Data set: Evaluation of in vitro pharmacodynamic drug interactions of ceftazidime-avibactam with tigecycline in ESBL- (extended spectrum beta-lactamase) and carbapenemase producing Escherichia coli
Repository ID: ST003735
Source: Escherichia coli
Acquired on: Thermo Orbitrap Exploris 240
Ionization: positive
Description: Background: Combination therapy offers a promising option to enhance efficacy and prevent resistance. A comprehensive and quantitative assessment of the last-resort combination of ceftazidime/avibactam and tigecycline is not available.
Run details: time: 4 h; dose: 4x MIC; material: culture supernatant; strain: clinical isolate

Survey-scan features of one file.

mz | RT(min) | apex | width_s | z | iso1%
474.219 | 10.44 | 6.3e5 | 7 | 1 | 21
365.218 | 10.44 | 6.0e5 | 8 | 1 | 24
227.655 | 10.45 | 1.6e6 | 16 | 2 | 35
120.081 | 10.45 | 1.5e6 | 13 | - | -
428.287 | 10.45 | 1.1e6 | 14 | 1 | 26
100.076 | 10.45 | 6.7e5 | 110 | - | -
411.235 | 10.45 | 6.4e5 | 9 | 2 | 39
244.129 | 10.47 | 4.8e6 | 6 | 1 | 9
586.283 | 10.47 | 3.5e6 | 9 | 1 | 25
227.103 | 10.47 | 2.4e6 | 19 | 1 | 15
372.188 | 10.47 | 1.3e6 | 6 | 1 | 15
258.156 | 10.47 | 1.1e6 | 6 | 1 | 16
460.233 | 10.47 | 1.0e6 | 9 | 1 | 19
485.235 | 10.47 | 8.2e5 | 14 | 1 | 24
608.264 | 10.47 | 6.6e5 | 8 | 1 | 34
430.193 | 10.47 | 6.4e5 | 9 | - | -
168.077 | 10.48 | 5.0e6 | 7 | 1 | 8
506.224 | 10.48 | 6.1e5 | 8 | - | -
384.188 | 10.50 | 2.9e6 | 7 | 1 | 16
229.129 | 10.50 | 2.0e6 | 8 | 1 | 9
90.055 | 10.51 | 4.6e6 | 12 | - | -
72.081 | 10.51 | 3.7e6 | 9 | 1 | 7
244.165 | 10.51 | 9.3e5 | 7 | - | -
467.261 | 10.53 | 1.1e6 | 9 | 1 | 22
230.150 | 10.53 | 1.0e6 | 7 | 1 | 11
147.076 | 10.54 | 3.1e6 | 8 | 1 | 5
275.135 | 10.54 | 2.5e6 | 6 | 1 | 14
520.276 | 10.54 | 1.2e6 | 15 | 1 | 30
293.113 | 10.54 | 1.0e6 | 6 | 1 | 18
346.161 | 10.54 | 5.6e5 | 6 | - | -
230.113 | 10.56 | 6.4e5 | 7 | - | -
150.058 | 10.57 | 4.1e6 | 12 | - | -
237.090 | 10.57 | 1.6e6 | 19 | - | -
581.814 | 10.57 | 1.2e6 | 12 | 2 | 61
458.297 | 10.57 | 8.4e5 | 8 | 1 | 30
359.265 | 10.59 | 1.0e6 | 12 | 1 | 19
511.323 | 10.59 | 9.5e5 | 10 | 1 | 23
556.272 | 10.59 | 8.7e5 | 12 | 1 | 23
414.198 | 10.60 | 1.2e6 | 10 | 1 | 19
562.271 | 10.62 | 1.0e6 | 7 | - | -
345.224 | 10.64 | 1.6e6 | 11 | 1 | 17
358.172 | 10.64 | 5.4e5 | 8 | - | -
104.070 | 10.65 | 3.5e6 | 15 | - | -
542.256 | 10.65 | 6.7e5 | 10 | 1 | 19
288.135 | 10.65 | 5.8e5 | 17 | - | -
322.177 | 10.67 | 9.7e5 | 6 | - | -
612.298 | 10.67 | 8.5e5 | 19 | - | -
322.198 | 10.67 | 5.3e5 | 10 | - | -
495.267 | 10.68 | 5.5e5 | 8 | - | -
86.096 | 10.70 | 4.8e6 | 3 | - | -
150.058 | 10.70 | 4.0e6 | 25 | - | -
288.194 | 10.70 | 2.2e6 | 11 | 1 | 11
288.192 | 10.70 | 2.2e6 | 14 | 1 | 12
70.064 | 10.70 | 1.6e6 | 12 | - | -
323.184 | 10.70 | 1.4e6 | 10 | - | -
288.137 | 10.70 | 5.5e5 | 20 | - | -
90.055 | 10.71 | 3.9e6 | 13 | - | -
310.185 | 10.71 | 8.3e5 | 12 | - | -
289.200 | 10.73 | 5.5e6 | 19 | 1 | 6
575.398 | 10.73 | 1.3e6 | 9 | 1 | 31
189.087 | 10.73 | 1.3e6 | 8 | 1 | 10
609.382 | 10.73 | 8.2e5 | 7 | 1 | 31
322.200 | 10.73 | 7.0e5 | 10 | - | -
72.051 | 10.73 | 6.8e5 | 14 | - | -
159.076 | 10.74 | 3.7e6 | 7 | 1 | 8
203.150 | 10.74 | 2.5e6 | 10 | 1 | 8
324.194 | 10.74 | 1.1e6 | 10 | - | -
272.135 | 10.74 | 8.9e5 | 7 | 1 | 19
362.156 | 10.74 | 8.8e5 | 7 | - | -
176.103 | 10.76 | 5.2e6 | 7 | 1 | 8
120.081 | 10.76 | 1.6e6 | 24 | - | -
259.213 | 10.76 | 6.2e5 | 9 | - | -
198.085 | 10.76 | 6.1e5 | 5 | - | -
72.081 | 10.77 | 3.4e6 | 14 | - | -
311.124 | 10.79 | 5.8e5 | 7 | - | -
86.096 | 10.80 | 4.8e6 | 18 | - | -
603.334 | 10.80 | 3.3e6 | 7 | 1 | 26
148.060 | 10.80 | 1.6e6 | 5 | - | -
519.386 | 10.80 | 1.2e6 | 6 | 1 | 26
467.261 | 10.80 | 8.2e5 | 7 | - | -
282.179 | 10.80 | 7.3e5 | 11 | - | -
262.201 | 10.80 | 5.5e5 | 6 | - | -
296.187 | 10.80 | 5.3e5 | 5 | - | -
274.187 | 10.82 | 4.1e6 | 10 | 1 | 12
72.081 | 10.82 | 3.3e6 | 3 | - | -
84.044 | 10.84 | 1.2e6 | 3 | - | -
372.237 | 10.84 | 9.1e5 | 7 | - | -
186.622 | 10.84 | 6.6e5 | 9 | - | -
428.261 | 10.85 | 1.9e6 | 7 | 1 | 20
330.177 | 10.87 | 1.7e6 | 7 | 1 | 14
403.230 | 10.87 | 1.2e6 | 6 | 1 | 22
148.055 | 10.87 | 8.7e5 | 8 | - | -
359.240 | 10.87 | 7.9e5 | 6 | - | -
562.271 | 10.87 | 6.6e5 | 6 | - | -
296.188 | 10.87 | 6.5e5 | 5 | - | -
744.351 | 10.87 | 6.3e5 | 6 | 1 | 33
457.240 | 10.88 | 4.3e6 | 6 | 1 | 23
346.183 | 10.88 | 1.9e6 | 5 | - | -
414.198 | 10.88 | 1.1e6 | 9 | 1 | 21
148.062 | 10.90 | 6.4e6 | 4 | - | -
148.065 | 10.90 | 2.9e6 | 8 | - | -
290.134 | 10.90 | 5.8e5 | 7 | - | -
267.101 | 10.91 | 3.9e6 | 6 | 1 | 14
148.056 | 10.91 | 2.7e6 | 6 | - | -
343.172 | 10.91 | 2.4e6 | 6 | 1 | 13
375.224 | 10.91 | 1.8e6 | 12 | - | -
495.077 | 10.91 | 8.0e5 | 6 | - | -
130.053 | 10.91 | 6.4e5 | 7 | - | -
130.046 | 10.91 | 5.7e5 | 7 | - | -
218.125 | 10.93 | 4.2e6 | 7 | 1 | 8
556.319 | 10.93 | 1.7e6 | 8 | 1 | 20
148.036 | 10.93 | 1.3e6 | 7 | - | -
297.108 | 10.93 | 1.2e6 | 6 | - | -
148.084 | 10.93 | 7.2e5 | 7 | - | -
148.067 | 10.93 | 6.4e5 | 8 | - | -
148.049 | 10.93 | 6.2e5 | 4 | - | -
85.028 | 10.94 | 9.4e5 | 7 | - | -
153.077 | 10.96 | 1.8e6 | 8 | - | -
476.282 | 10.96 | 1.6e6 | 6 | 1 | 21
131.034 | 10.96 | 1.5e6 | 9 | - | -
260.186 | 10.96 | 1.3e6 | 8 | - | -
228.417 | 10.96 | 7.4e5 | 11 | - | -
301.150 | 10.96 | 6.8e5 | 4 | - | -
295.178 | 10.97 | 8.0e5 | 6 | - | -
451.266 | 10.97 | 7.2e5 | 8 | - | -
70.065 | 10.99 | 3.3e6 | 5 | - | -
84.081 | 10.99 | 1.3e6 | 6 | - | -
502.298 | 10.99 | 1.2e6 | 7 | 1 | 21
84.080 | 10.99 | 6.9e5 | 18 | - | -
277.154 | 10.99 | 5.6e5 | 9 | - | -
243.170 | 11.01 | 5.0e6 | 6 | 1 | 12
261.194 | 11.01 | 3.7e6 | 6 | - | -
129.102 | 11.01 | 2.1e6 | 6 | - | -
519.386 | 11.01 | 1.9e6 | 5 | - | -
84.079 | 11.01 | 1.8e6 | 6 | - | -
244.129 | 11.01 | 1.3e6 | 5 | - | -
282.179 | 11.01 | 9.0e5 | 6 | - | -
65.050 | 11.01 | 8.2e5 | 6 | - | -
177.087 | 11.02 | 1.3e6 | 6 | - | -
361.701 | 11.02 | 1.1e6 | 10 | 2 | 32
528.313 | 11.04 | 6.3e6 | 6 | 1 | 22
299.100 | 11.04 | 1.4e6 | 18 | - | -
456.209 | 11.04 | 1.2e6 | 15 | 1 | 27
748.372 | 11.04 | 8.0e5 | 6 | 1 | 38
390.254 | 11.04 | 6.3e5 | 6 | - | -
260.211 | 11.04 | 5.4e5 | 9 | - | -
499.298 | 11.05 | 4.1e6 | 7 | 1 | 21
376.171 | 11.05 | 1.9e6 | 8 | - | -
246.181 | 11.05 | 9.4e5 | 6 | - | -
409.244 | 11.07 | 6.6e6 | 7 | 1 | 21
343.234 | 11.07 | 2.4e6 | 28 | - | -
488.307 | 11.07 | 1.9e6 | 6 | 1 | 25
415.193 | 11.07 | 1.6e6 | 6 | 1 | 22
514.298 | 11.07 | 1.0e6 | 8 | 1 | 23
442.229 | 11.07 | 8.5e5 | 7 | 1 | 17
546.240 | 11.07 | 5.3e5 | 6 | - | -
72.081 | 11.08 | 3.5e6 | 8 | - | -
260.160 | 11.08 | 2.1e6 | 7 | 1 | 11
485.308 | 11.08 | 1.3e6 | 7 | 1 | 23
612.345 | 11.08 | 9.6e5 | 10 | 1 | 33
201.087 | 11.08 | 8.5e5 | 6 | - | -
559.381 | 11.08 | 6.5e5 | 8 | 1 | 33
737.357 | 11.08 | 6.3e5 | 8 | 1 | 47
458.225 | 11.08 | 5.5e5 | 6 | 1 | 24
319.140 | 11.10 | 5.1e6 | 10 | 1 | 16
150.058 | 11.10 | 3.9e6 | 7 | - | -
458.297 | 11.10 | 2.5e6 | 6 | 1 | 23
584.267 | 11.10 | 8.4e5 | 10 | 1 | 28
357.224 | 11.10 | 5.7e5 | 6 | - | -
217.155 | 11.10 | 5.5e5 | 205 | - | -
331.234 | 11.11 | 4.7e6 | 7 | 1 | 15
302.171 | 11.11 | 4.1e6 | 8 | 1 | 13
354.115 | 11.11 | 2.1e6 | 7 | 1 | 13
362.156 | 11.11 | 1.5e6 | 6 | 1 | 12
189.087 | 11.11 | 8.2e5 | 6 | - | -
122.083 | 11.11 | 6.4e5 | 4 | - | -
368.147 | 11.11 | 5.9e5 | 11 | - | -
446.735 | 11.13 | 3.9e6 | 10 | 2 | 48
618.324 | 11.13 | 3.2e6 | 11 | 1 | 28
499.251 | 11.13 | 1.5e6 | 8 | 1 | 19
568.272 | 11.13 | 9.0e5 | 17 | 1 | 23
423.260 | 11.13 | 7.1e5 | 8 | 1 | 20
469.277 | 11.13 | 6.2e5 | 8 | 1 | 29
231.097 | 11.13 | 6.0e5 | 16 | - | -
343.161 | 11.14 | 2.1e6 | 18 | 1 | 19
446.243 | 11.14 | 2.0e6 | 8 | 1 | 18
610.282 | 11.14 | 1.5e6 | 28 | 1 | 28
219.097 | 11.14 | 1.3e6 | 6 | 1 | 13
324.119 | 11.14 | 1.0e6 | 9 | 1 | 19
180.087 | 11.14 | 5.3e5 | 8 | - | -
412.171 | 11.16 | 5.5e6 | 6 | 1 | 23
190.118 | 11.16 | 3.4e6 | 6 | 1 | 7
390.211 | 11.16 | 1.9e6 | 11 | 2 | 34
543.240 | 11.16 | 1.1e6 | 10 | 1 | 28
354.177 | 11.16 | 8.8e5 | 7 | 1 | 20
529.334 | 11.16 | 7.3e5 | 10 | 1 | 27
389.239 | 11.17 | 1.8e6 | 7 | 1 | 22
173.092 | 11.17 | 8.5e5 | 7 | - | -
473.282 | 11.17 | 6.4e5 | 8 | - | -
603.334 | 11.19 | 1.9e6 | 16 | 1 | 35
242.186 | 11.19 | 1.6e6 | 8 | - | -
201.984 | 11.19 | 5.4e5 | 7 | - | -
282.179 | 11.21 | 6.5e5 | 8 | - | -
625.294 | 11.21 | 6.0e5 | 14 | 1 | 26
519.386 | 11.21 | 6.0e5 | 5 | - | -
70.065 | 11.22 | 4.3e6 | 14 | - | -
150.058 | 11.22 | 3.7e6 | 21 | - | -
72.081 | 11.22 | 3.4e6 | 8 | 1 | 8
260.189 | 11.22 | 7.1e5 | 6 | - | -
375.224 | 11.24 | 3.5e6 | 8 | 1 | 18
274.212 | 11.24 | 2.5e6 | 8 | 1 | 19
575.398 | 11.24 | 6.6e5 | 6 | 1 | 25
310.185 | 11.24 | 6.5e5 | 6 | - | -
289.200 | 11.25 | 3.3e6 | 8 | 1 | 8
207.097 | 11.25 | 6.7e5 | 7 | - | -
376.171 | 11.27 | 4.0e6 | 7 | 1 | 17
690.402 | 11.27 | 8.8e5 | 8 | 1 | 37
369.249 | 11.27 | 6.4e5 | 19 | - | -
625.341 | 11.28 | 5.7e6 | 9 | 1 | 30
201.087 | 11.28 | 3.3e6 | 6 | 1 | 9
313.174 | 11.28 | 2.9e6 | 9 | 2 | 30
317.218 | 11.28 | 2.2e6 | 8 | 1 | 16
387.187 | 11.28 | 1.8e6 | 12 | 1 | 20
604.282 | 11.28 | 1.3e6 | 6 | 1 | 27
225.123 | 11.28 | 7.6e5 | 10 | - | -
342.177 | 11.30 | 3.9e6 | 7 | 1 | 18
388.183 | 11.30 | 7.8e5 | 11 | 1 | 17
665.361 | 11.30 | 7.0e5 | 8 | 1 | 35
334.180 | 11.31 | 2.8e6 | 7 | 2 | 25
240.098 | 11.31 | 1.0e6 | 6 | - | -
223.075 | 11.31 | 6.6e5 | 5 | - | -
375.206 | 11.33 | 2.1e6 | 11 | 1 | 17
584.340 | 11.33 | 1.6e6 | 8 | 1 | 27
321.192 | 11.33 | 9.1e5 | 13 | 2 | 55
601.341 | 11.34 | 1.9e6 | 8 | 1 | 29
746.382 | 11.34 | 1.4e6 | 9 | 1 | 41
641.376 | 11.34 | 1.3e6 | 12 | 1 | 34
375.235 | 11.34 | 1.3e6 | 8 | 1 | 17
472.204 | 11.34 | 6.2e5 | 9 | - | -
118.086 | 11.36 | 5.0e6 | 17 | - | -
104.071 | 11.36 | 2.4e6 | 15 | - | -
156.149 | 11.36 | 7.3e5 | 11 | - | -
255.134 | 11.37 | 5.4e5 | 8 | - | -
72.081 | 11.39 | 3.2e6 | 36 | - | -
558.324 | 11.39 | 2.8e6 | 8 | 1 | 30
463.203 | 11.39 | 6.5e5 | 6 | 1 | 19
70.065 | 11.40 | 3.9e6 | 18 | 1 | 5
218.113 | 11.40 | 2.2e6 | 6 | 1 | 8
486.292 | 11.40 | 1.7e6 | 10 | 1 | 24
440.238 | 11.40 | 1.1e6 | 18 | 1 | 16
451.230 | 11.40 | 6.1e5 | 10 | 1 | 30
241.079 | 11.42 | 1.6e6 | 6 | 1 | 10
501.230 | 11.42 | 6.3e5 | 12 | 1 | 27
354.115 | 11.42 | 6.1e5 | 8 | - | -
320.145 | 11.42 | 6.0e5 | 9 | - | -
408.222 | 11.44 | 8.5e5 | 10 | 2 | 42
476.282 | 11.45 | 6.6e6 | 7 | 1 | 21
403.230 | 11.45 | 5.3e6 | 7 | 1 | 17
104.071 | 11.45 | 2.4e6 | 21 | - | -
277.127 | 11.45 | 6.1e5 | 12 | - | -
440.740 | 11.45 | 5.6e5 | 16 | - | -
278.153 | 11.47 | 1.5e6 | 7 | 1 | 12
356.193 | 11.47 | 1.2e6 | 9 | 1 | 21
312.166 | 11.47 | 9.5e5 | 7 | 1 | 15
402.246 | 11.47 | 8.9e5 | 13 | 1 | 17
156.077 | 11.47 | 8.2e5 | 10 | - | -
276.119 | 11.48 | 5.4e5 | 6 | - | -
485.235 | 11.50 | 2.2e6 | 10 | 1 | 23
260.187 | 11.50 | 2.1e6 | 11 | 1 | 8
376.171 | 11.50 | 7.1e5 | 7 | 1 | 23
517.225 | 11.50 | 7.0e5 | 11 | 1 | 29
802.843 | 11.50 | 5.7e5 | 10 | 2 | 65
346.227 | 11.51 | 1.2e6 | 9 | - | -
643.352 | 11.51 | 6.7e5 | 7 | 1 | 24
260.214 | 11.51 | 5.6e5 | 6 | - | -
253.086 | 11.51 | 5.5e5 | 9 | - | -
472.215 | 11.53 | 1.2e6 | 6 | 1 | 17
440.166 | 11.53 | 1.0e6 | 6 | 1 | 28
564.238 | 11.53 | 6.9e5 | 13 | - | -
601.793 | 11.53 | 6.8e5 | 7 | 2 | 45
296.109 | 11.53 | 6.3e5 | 7 | - | -
519.386 | 11.54 | 6.4e6 | 6 | 1 | 32
242.186 | 11.54 | 5.0e6 | 10 | 1 | 14
282.179 | 11.54 | 2.3e6 | 8 | 1 | 10
542.256 | 11.54 | 1.9e6 | 14 | 1 | 26
147.113 | 11.54 | 1.3e6 | 13 | - | -
541.368 | 11.54 | 1.2e6 | 6 | 1 | 20
86.095 | 11.54 | 9.8e5 | 7 | - | -
65.050 | 11.54 | 8.3e5 | 10 | - | -
129.102 | 11.54 | 8.2e5 | 12 | - | -
373.244 | 11.54 | 7.9e5 | 8 | 1 | 17
259.129 | 11.54 | 6.3e5 | 9 | - | -
86.096 | 11.56 | 5.1e6 | 42 | - | -
261.194 | 11.56 | 3.4e6 | 10 | 1 | 9
602.325 | 11.56 | 1.5e6 | 9 | 1 | 31
84.081 | 11.56 | 5.9e5 | 11 | - | -
632.335 | 11.56 | 5.5e5 | 7 | - | -
597.335 | 11.57 | 4.6e6 | 9 | 1 | 32
260.208 | 11.57 | 1.4e6 | 7 | - | -
373.172 | 11.57 | 6.8e5 | 6 | - | -
416.261 | 11.57 | 6.0e5 | 7 | - | -
86.096 | 11.59 | 4.2e6 | 6 | - | -
554.304 | 11.59 | 1.7e6 | 7 | 1 | 27
379.209 | 11.59 | 1.0e6 | 8 | 1 | 21
260.256 | 11.59 | 8.1e5 | 11 | - | -
294.167 | 11.61 | 1.7e6 | 12 | - | -
604.282 | 11.61 | 6.3e5 | 7 | 1 | 36
810.362 | 11.62 | 2.5e6 | 10 | 1 | 44
357.249 | 11.62 | 1.3e6 | 12 | - | -
248.124 | 11.62 | 1.1e6 | 6 | - | -
630.272 | 11.62 | 8.7e5 | 7 | 1 | 33
472.287 | 11.62 | 6.0e5 | 14 | 1 | 19
205.082 | 11.64 | 2.6e6 | 6 | 1 | 9
74.060 | 11.64 | 7.9e5 | 15 | - | -
302.134 | 11.64 | 5.7e5 | 9 | - | -
497.209 | 11.65 | 2.4e6 | 5 | 1 | 19
250.105 | 11.65 | 1.6e6 | 5 | - | -
352.063 | 11.65 | 8.6e5 | 7 | 1 | 16
192.087 | 11.65 | 6.7e5 | 10 | - | -
519.191 | 11.65 | 6.6e5 | 6 | - | -
74.059 | 11.65 | 5.5e5 | 5 | - | -
271.090 | 11.67 | 5.2e6 | 6 | 1 | 11
375.224 | 11.67 | 4.9e6 | 7 | 1 | 19
287.064 | 11.67 | 8.8e5 | 7 | 1 | 16
418.249 | 11.67 | 5.6e5 | 9 | - | -
504.277 | 11.68 | 3.2e6 | 8 | 1 | 21
249.145 | 11.68 | 2.9e6 | 7 | 2 | 22
249.097 | 11.68 | 7.0e5 | 6 | - | -
594.791 | 11.68 | 6.4e5 | 9 | 2 | 60
213.087 | 11.68 | 5.6e5 | 8 | - | -
497.283 | 11.70 | 1.8e6 | 9 | 1 | 30
257.161 | 11.70 | 1.2e6 | 6 | - | -
350.156 | 11.70 | 1.1e6 | 6 | - | -
471.727 | 11.70 | 7.5e5 | 11 | 2 | 60
189.135 | 11.70 | 5.6e5 | 6 | - | -
189.087 | 11.71 | 8.8e5 | 8 | - | -
70.065 | 11.73 | 3.8e6 | 29 | - | -
184.073 | 11.73 | 2.0e6 | 14 | - | -
573.251 | 11.73 | 9.1e5 | 13 | 1 | 30
346.221 | 11.73 | 8.6e5 | 7 | - | -
362.156 | 11.74 | 2.0e6 | 7 | 1 | 13
432.282 | 11.74 | 6.5e5 | 7 | 1 | 19
90.055 | 11.76 | 3.0e6 | 16 | - | -
295.096 | 11.76 | 2.5e6 | 6 | 1 | 12
331.234 | 11.76 | 2.1e6 | 8 | 1 | 22
553.291 | 11.76 | 1.3e6 | 10 | 2 | 49
376.171 | 11.76 | 1.1e6 | 7 | 1 | 22
544.320 | 11.76 | 6.1e5 | 8 | - | -
294.707 | 11.76 | 5.7e5 | 9 | 2 | 33
110.071 | 11.78 | 6.0e6 | 3 | - | -
162.097 | 11.78 | 2.2e6 | 3 | - | -
471.292 | 11.78 | 2.0e6 | 8 | 1 | 21
156.071 | 11.78 | 8.0e5 | 8 | - | -
373.172 | 11.78 | 7.4e5 | 7 | 1 | 15
416.160 | 11.79 | 2.2e6 | 7 | 1 | 16
156.072 | 11.81 | 1.1e6 | 12 | - | -
441.209 | 11.81 | 5.9e5 | 7 | - | -
134.045 | 11.82 | 2.2e6 | 6 | - | -
203.139 | 11.82 | 1.1e6 | 12 | - | -
474.292 | 11.82 | 5.5e5 | 11 | - | -
460.251 | 11.84 | 7.6e5 | 6 | 1 | 26
104.071 | 11.85 | 2.4e6 | 20 | 1 | 6
526.298 | 11.88 | 8.4e5 | 10 | 1 | 25
156.050 | 11.88 | 6.7e5 | 5 | - | -
280.149 | 11.88 | 6.6e5 | 6 | - | -
178.059 | 11.88 | 6.1e5 | 15 | - | -
294.167 | 11.90 | 4.7e6 | 12 | 1 | 13
275.184 | 11.90 | 2.4e6 | 8 | 1 | 11
279.156 | 11.90 | 2.0e6 | 8 | - | -
375.235 | 11.90 | 1.1e6 | 14 | 1 | 19
95.060 | 11.90 | 7.8e5 | 8 | - | -
83.060 | 11.90 | 5.4e5 | 8 | - | -
235.119 | 11.91 | 3.7e6 | 10 | 1 | 14
157.074 | 11.91 | 2.5e6 | 13 | - | -
163.071 | 11.91 | 9.5e5 | 6 | - | -
70.064 | 11.91 | 9.3e5 | 9 | - | -
115.088 | 11.91 | 7.3e5 | 11 | - | -
448.182 | 11.91 | 6.4e5 | 8 | 1 | 24
205.082 | 11.93 | 4.9e6 | 6 | 1 | 9
175.144 | 11.93 | 3.1e6 | 6 | - | -
187.071 | 11.93 | 7.7e5 | 6 | - | -
72.081 | 11.94 | 3.0e6 | 8 | - | -
156.081 | 11.94 | 2.0e6 | 12 | 1 | 13
254.127 | 11.94 | 8.5e5 | 10 | 1 | 18
411.217 | 11.96 | 5.3e6 | 15 | 2 | 35
821.425 | 11.96 | 7.7e5 | 13 | 1 | 51
246.171 | 11.98 | 1.3e6 | 9 | - | -
331.234 | 11.98 | 1.1e6 | 8 | 1 | 24
498.303 | 11.98 | 7.7e5 | 6 | 1 | 27
118.086 | 11.99 | 4.4e6 | 14 | - | -
90.055 | 11.99 | 3.3e6 | 10 | - | -
469.276 | 11.99 | 1.1e6 | 8 | 1 | 25
414.271 | 11.99 | 1.0e6 | 13 | 1 | 27
84.081 | 11.99 | 9.6e5 | 7 | 1 | 9
246.232 | 11.99 | 6.1e5 | 5 | - | -
129.102 | 12.01 | 1.5e6 | 9 | - | -
84.079 | 12.01 | 9.9e5 | 8 | 1 | 8
513.337 | 12.01 | 6.5e5 | 5 | - | -
204.098 | 12.01 | 5.8e5 | 6 | - | -
491.355 | 12.02 | 6.5e6 | 5 | 1 | 23
